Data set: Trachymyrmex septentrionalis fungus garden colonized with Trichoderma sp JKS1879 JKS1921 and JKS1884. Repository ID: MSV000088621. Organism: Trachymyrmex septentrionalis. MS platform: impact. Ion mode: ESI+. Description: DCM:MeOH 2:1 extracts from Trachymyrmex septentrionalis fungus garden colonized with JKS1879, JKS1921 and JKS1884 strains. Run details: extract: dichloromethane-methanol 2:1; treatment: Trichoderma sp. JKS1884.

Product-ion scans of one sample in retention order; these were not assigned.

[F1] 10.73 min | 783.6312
146.986 1
184.076 3
311.294 1
312.300 1
535.465 1
781.540 1
783.633 100

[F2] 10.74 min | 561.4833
284.331 1
559.518 1
561.485 100

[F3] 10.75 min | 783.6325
184.076 1
311.296 2
312.296 2
781.522 1
783.632 100

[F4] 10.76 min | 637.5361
100.115 1
282.305 1
283.263 1
309.128 1
310.237 1
340.403 1
352.356 1
356.382 1
357.384 1
409.309 1
451.369 1
465.363 1
507.380 1
567.279 1
617.474 1
617.659 1
618.476 1
634.678 5
635.147 1
635.685 5
637.535 100

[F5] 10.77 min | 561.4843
559.524 1
561.485 100

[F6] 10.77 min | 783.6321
184.075 1
311.292 1
312.297 1
783.633 100

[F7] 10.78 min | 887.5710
163.080 1
283.013 2
333.143 1
341.218 1
469.368 1
515.240 3
516.253 2
518.258 1
534.259 2
547.268 2
548.284 1
575.263 6
593.263 3
594.281 2
600.533 1
753.523 1
809.537 2
827.540 4
828.545 2
828.579 3
870.569 1
887.569 100

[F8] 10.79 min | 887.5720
195.104 1
283.015 2
292.197 1
460.214 1
464.262 1
473.229 2
487.238 1
515.251 2
519.229 2
533.246 2
534.260 1
575.270 3
576.278 2
577.245 1
593.266 5
827.544 5
828.553 5
829.563 1
869.556 2
885.532 1
885.573 1
887.568 100

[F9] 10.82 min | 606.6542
214.185 1
267.272 4
284.294 4
285.299 2
294.316 1
296.335 4
298.316 1
310.308 1
318.307 1
323.267 2
323.328 6
324.357 1
328.346 1
338.380 2
340.399 2
352.363 3
356.390 2
370.375 2
452.470 1
591.635 2
604.628 3
606.654 100

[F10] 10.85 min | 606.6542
109.106 2
161.143 2
267.274 5
268.277 2
284.291 5
284.328 4
296.334 7
297.339 2
300.327 2
323.329 3
324.261 2
324.336 3
328.347 2
340.388 2
341.392 2
352.385 4
353.395 3
354.367 2
370.362 3
590.629 3
604.667 3
606.655 100

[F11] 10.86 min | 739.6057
311.293 1
312.296 1
739.606 100

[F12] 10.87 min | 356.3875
198.221 1
254.280 1
268.300 3
282.315 10
283.314 2
300.325 100
301.326 13
302.335 3
310.346 5
354.408 79
356.392 2

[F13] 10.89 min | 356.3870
268.298 1
282.316 8
283.323 2
300.326 100
301.328 16
302.334 2
310.346 2
311.349 1
354.408 40

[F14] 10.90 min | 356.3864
268.300 1
282.314 10
283.316 2
300.325 100
301.327 22
302.332 2
310.346 2
354.409 25

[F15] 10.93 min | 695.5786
312.305 1
313.302 1
693.460 1
695.579 100

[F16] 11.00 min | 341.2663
164.044 4
341.264 100

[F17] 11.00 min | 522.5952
100.111 2
214.260 2
219.034 2
231.112 2
239.237 3
267.262 4
268.299 14
270.313 9
271.323 4
284.338 3
286.342 2
296.326 5
298.308 2
300.322 2
323.332 5
338.358 2
370.368 3
376.277 2
475.183 2
506.564 5
520.581 14
522.594 100

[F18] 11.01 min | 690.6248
133.087 2
156.178 1
179.106 1
235.135 1
238.141 1
239.152 2
249.186 1
311.293 100
312.227 1
312.297 22
313.260 1
313.294 2
341.308 1
367.281 1
687.435 1
688.449 2
688.666 1
690.629 2

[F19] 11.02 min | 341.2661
165.049 4
173.075 5
197.072 4
209.071 5
273.302 5
324.301 4
341.264 100

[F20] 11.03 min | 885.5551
149.132 4
195.108 3
283.014 14
313.283 4
445.352 3
519.221 4
575.266 8
576.221 4
576.265 4
825.544 4
870.570 4
885.555 100

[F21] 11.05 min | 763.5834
109.108 13
159.120 19
164.008 33
175.111 15
184.077 24
185.134 12
191.067 30
247.129 26
317.285 16
335.218 30
336.222 19
393.341 17
393.352 20
411.363 23
451.297 18
451.352 100
452.354 45
467.357 12
625.505 32
626.533 12
675.495 47
676.495 35

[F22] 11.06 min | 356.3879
133.049 1
215.058 1
244.262 2
254.299 2
268.307 3
272.297 1
282.315 5
300.326 34
301.336 4
310.345 10
312.372 1
320.072 2
338.365 2
354.409 100
356.392 4

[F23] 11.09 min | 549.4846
95.091 2
137.098 1
193.193 1
212.208 1
267.270 14
268.270 1
272.293 2
282.313 2
285.331 1
296.332 9
298.325 1
299.348 1
300.333 4
301.338 1
319.223 1
338.378 1
340.392 1
356.387 1
532.591 1
534.604 2
547.362 1
549.484 100

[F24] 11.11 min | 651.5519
311.295 1
648.739 1
651.552 100

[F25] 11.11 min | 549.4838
95.093 1
120.095 1
126.134 1
242.293 2
267.267 9
268.274 1
270.324 2
272.297 1
282.316 1
284.331 1
296.331 15
298.309 1
298.350 2
300.332 3
324.330 1
356.389 2
381.296 2
534.581 2
546.395 1
546.485 1
546.568 1
549.485 100

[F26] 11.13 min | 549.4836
95.090 1
114.136 1
240.277 1
242.283 1
267.267 12
268.271 5
270.319 3
272.295 2
284.330 4
295.308 2
296.330 11
298.312 1
298.348 2
300.328 3
301.322 1
356.385 3
381.294 1
532.478 1
532.581 2
534.591 3
547.278 1
549.484 100

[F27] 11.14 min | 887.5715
283.015 3
459.211 1
515.235 3
516.263 1
517.260 2
533.264 5
574.386 2
575.263 4
592.264 7
593.271 13
594.277 3
611.489 1
635.310 1
809.495 1
827.542 10
828.559 8
829.559 2
857.562 1
869.538 1
870.567 2
884.543 1
887.566 100

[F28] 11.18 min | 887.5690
283.015 8
283.106 6
519.357 4
526.400 5
533.234 6
575.257 7
591.260 4
592.264 11
593.270 25
594.275 13
799.467 5
827.552 9
828.530 6
855.559 4
885.543 6
887.570 100

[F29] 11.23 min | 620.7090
168.008 4
189.969 6
215.110 4
246.913 5
282.325 4
284.325 4
300.280 4
300.326 15
340.389 4
393.968 16
396.955 4
413.977 7
455.985 15
457.982 4
464.524 4
476.005 4
477.987 16
540.000 34
558.021 7
604.644 7
618.675 8
620.705 100

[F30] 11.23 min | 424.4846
116.142 3
142.157 3
156.138 3
172.205 6
173.216 3
179.109 3
226.247 4
256.300 7
284.329 4
300.324 13
312.361 6
338.361 3
338.391 3
356.397 5
369.235 3
372.373 3
422.438 4
422.467 6
424.486 100

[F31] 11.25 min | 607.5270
195.102 1
229.762 1
267.270 2
268.270 1
270.312 1
282.317 1
284.329 1
296.335 2
297.332 1
298.336 1
323.331 2
324.329 1
328.344 1
329.246 1
352.395 2
590.627 1
590.659 1
591.662 1
604.678 1
605.425 2
605.668 1
607.526 100

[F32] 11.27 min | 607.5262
267.270 1
296.332 1
352.392 1
439.335 1
604.637 1
605.414 1
607.526 100

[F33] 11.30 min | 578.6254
114.138 4
267.260 3
268.294 6
270.310 6
282.320 6
295.300 9
296.330 12
300.327 43
301.328 10
310.353 4
324.358 10
326.341 3
326.375 3
328.352 6
338.375 6
340.389 7
562.626 4
575.497 4
576.522 5
576.608 6
576.651 14
578.623 100

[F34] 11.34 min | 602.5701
96.100 1
97.109 2
133.087 2
139.079 1
189.050 1
197.083 2
215.126 1
232.163 1
311.144 1
311.293 100
312.224 2
312.254 1
312.296 22
313.300 3
402.352 1
590.079 1

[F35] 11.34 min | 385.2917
133.977 6
134.108 7
151.079 6
181.086 7
186.189 5
187.195 5
207.106 6
255.284 5
304.971 6
315.159 6
341.177 4
382.435 12
383.442 33
385.292 100

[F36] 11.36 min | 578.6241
194.201 4
265.126 5
268.268 13
268.308 13
270.312 7
272.289 4
275.149 5
282.311 8
296.305 8
296.324 11
297.328 5
300.273 5
300.327 51
301.321 7
324.363 10
326.371 11
327.389 6
352.386 8
562.626 7
576.427 6
576.635 13
578.625 100

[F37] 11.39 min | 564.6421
256.298 1
281.294 2
282.279 12
283.282 2
284.332 1
299.304 2
300.314 1
309.326 2
310.310 11
311.314 3
312.363 1
327.336 3
328.352 1
340.386 1
561.390 1
562.626 2
564.643 100

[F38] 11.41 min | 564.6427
256.297 1
281.293 2
282.279 14
283.284 3
284.331 1
299.307 4
309.327 2
310.309 12
311.312 3
327.337 2
328.346 1
562.629 1
564.643 100

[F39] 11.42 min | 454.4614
116.148 7
145.145 5
195.106 7
200.246 6
212.070 6
256.298 8
282.316 15
284.332 23
285.336 11
300.325 16
310.329 6
323.130 6
338.379 38
338.770 6
339.388 6
340.388 13
352.400 6
452.463 6
452.515 100
454.458 7

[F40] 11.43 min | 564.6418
281.295 1
282.278 12
283.279 2
284.333 1
299.303 2
300.304 1
309.328 2
310.309 10
311.313 2
312.363 1
327.336 2
340.391 1
562.630 2
564.642 100

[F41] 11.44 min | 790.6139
117.964 2
120.990 3
121.116 2
137.064 1
146.022 3
184.080 2
326.240 2
330.247 2
398.283 2
402.259 3
420.268 27
421.267 4
444.292 2
664.426 1
722.501 3
722.625 100
723.630 43
724.629 16
725.649 3
787.606 2
788.505 3
788.542 3

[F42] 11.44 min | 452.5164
123.087 3
209.071 5
244.040 4
270.320 4
282.314 9
283.318 6
284.337 4
293.148 4
296.337 4
300.326 18
318.981 4
328.355 5
338.378 18
340.390 5
370.362 4
384.419 4
393.422 5
396.413 4
450.473 5
450.503 7
452.516 100

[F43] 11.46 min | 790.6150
117.057 1
120.989 1
146.981 2
184.086 2
185.985 2
189.095 1
313.179 1
317.203 1
325.220 1
327.224 2
384.243 2
402.247 3
420.269 17
421.269 5
441.244 3
506.266 2
722.624 100
723.631 43
724.574 2
724.631 12
725.640 1
788.509 2

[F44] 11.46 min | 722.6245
119.086 5
228.112 5
314.300 5
316.122 4
335.258 4
340.275 3
341.293 4
356.388 3
410.338 4
495.232 3
495.270 5
578.514 5
588.547 3
659.534 4
685.425 6
687.419 4
719.586 4
722.624 100

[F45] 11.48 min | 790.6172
120.993 3
138.983 2
146.022 2
146.981 2
184.076 4
207.101 3
245.117 2
301.202 2
402.264 2
420.269 24
421.265 4
441.245 2
506.259 2
722.457 2
722.514 2
722.626 100
723.491 2
723.535 2
723.628 45
724.631 14
788.517 3
788.592 2

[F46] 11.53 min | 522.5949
135.973 2
182.161 2
235.132 1
239.226 2
256.291 2
268.298 7
269.301 4
270.316 3
271.292 2
271.317 3
272.292 4
282.318 2
284.331 5
296.332 7
297.336 3
300.320 4
328.355 8
356.387 2
393.390 2
506.573 3
520.576 8
522.595 100

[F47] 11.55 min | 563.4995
281.293 1
282.277 2
284.331 1
310.311 2
312.363 2
561.392 1
563.499 100

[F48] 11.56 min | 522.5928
212.243 2
267.112 2
267.262 4
268.297 8
270.313 7
272.300 2
272.315 2
282.312 4
283.317 2
284.325 3
293.128 2
296.332 6
328.354 3
338.379 2
356.393 2
394.427 2
403.389 2
506.561 3
519.361 2
520.348 2
520.576 9
522.595 100

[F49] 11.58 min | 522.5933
198.225 2
239.241 3
267.264 1
268.302 9
269.323 1
270.317 6
271.318 2
272.296 4
282.307 6
284.332 4
285.340 2
296.327 8
298.304 2
310.349 2
328.353 3
356.393 2
357.194 1
377.434 2
506.561 2
507.572 2
520.584 10
522.594 100

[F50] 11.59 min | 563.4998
282.277 2
284.330 1
310.312 2
312.362 1
561.393 1
563.499 100

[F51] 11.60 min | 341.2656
170.191 5
177.028 6
233.091 5
240.287 5
241.044 5
297.306 5
341.266 100

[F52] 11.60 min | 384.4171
142.164 8
155.986 6
184.209 6
198.224 11
212.240 7
220.109 6
226.219 8
254.285 50
255.286 13
256.297 14
272.294 69
273.300 20
382.441 100
384.418 16

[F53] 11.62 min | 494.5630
198.225 5
240.271 9
242.279 4
254.281 6
282.307 5
284.326 5
297.328 5
300.324 43
301.331 8
336.809 4
338.385 8
354.373 6
491.430 4
492.547 8
494.563 100

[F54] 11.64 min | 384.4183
156.176 5
170.186 7
217.104 8
226.246 5
240.269 9
241.265 6
242.092 6
249.116 6
254.280 69
255.291 18
256.297 28
257.304 6
258.273 6
272.296 86
273.295 17
282.310 8
284.316 5
340.388 6
382.437 100
384.418 24

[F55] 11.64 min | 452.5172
96.087 4
141.137 4
199.023 4
199.222 3
229.264 4
272.300 4
282.321 3
285.333 5
293.143 3
298.307 6
300.328 9
315.155 3
328.352 11
329.357 5
338.380 5
339.357 4
340.393 5
343.129 4
435.209 3
452.515 100

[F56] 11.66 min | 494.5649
114.131 4
196.212 3
210.157 4
213.227 3
223.111 3
224.236 4
232.102 4
268.289 3
282.306 3
284.326 4
296.289 5
296.347 3
300.325 22
324.324 3
334.802 6
338.373 7
356.393 3
383.404 3
478.532 4
492.256 3
492.556 4
494.563 100

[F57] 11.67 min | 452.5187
172.214 5
238.249 5
249.148 5
256.291 5
284.329 7
284.353 7
297.323 5
300.327 13
301.324 5
322.343 5
328.359 12
338.386 12
352.388 12
374.308 5
383.428 5
452.517 100

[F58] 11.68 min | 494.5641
138.136 3
188.043 3
217.103 3
233.101 4
254.278 7
267.272 3
268.302 4
272.298 4
296.301 3
297.276 3
300.324 12
301.333 6
320.195 3
328.364 5
338.380 7
353.355 8
366.381 3
449.459 3
450.262 3
461.862 3
492.553 6
494.564 100

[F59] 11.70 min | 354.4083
235.095 3
295.115 3
312.283 3
354.407 100

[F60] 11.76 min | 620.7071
271.279 5
282.268 9
282.314 8
284.286 6
297.237 5
300.285 8
300.324 14
310.338 5
331.961 7
336.944 7
351.967 7
353.976 7
415.976 10
455.989 11
475.987 14
477.989 13
539.967 12
540.008 28
558.013 11
602.008 7
618.687 6
620.707 100

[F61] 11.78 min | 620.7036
268.958 4
282.313 4
298.314 9
300.326 24
312.337 6
331.957 12
341.402 4
351.970 5
352.352 7
352.930 4
393.958 9
413.982 6
415.978 6
476.000 13
477.987 14
479.005 5
491.374 4
496.001 8
540.006 17
558.036 12
618.684 6
620.703 100

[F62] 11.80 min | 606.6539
110.113 2
112.117 3
123.044 2
123.113 2
252.276 2
267.264 5
282.314 3
296.332 5
320.230 2
323.241 2
324.325 3
328.348 3
338.367 3
341.405 3
352.393 6
356.394 4
366.420 2
406.287 2
422.464 3
437.320 2
604.651 4
606.652 100

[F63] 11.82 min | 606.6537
267.263 6
268.267 3
284.268 2
284.325 5
285.342 2
294.305 2
296.337 6
310.314 2
323.328 6
327.157 2
328.355 6
340.402 2
352.395 8
353.394 3
354.369 3
356.390 5
495.461 2
590.668 2
591.671 2
604.612 3
604.648 3
606.653 100
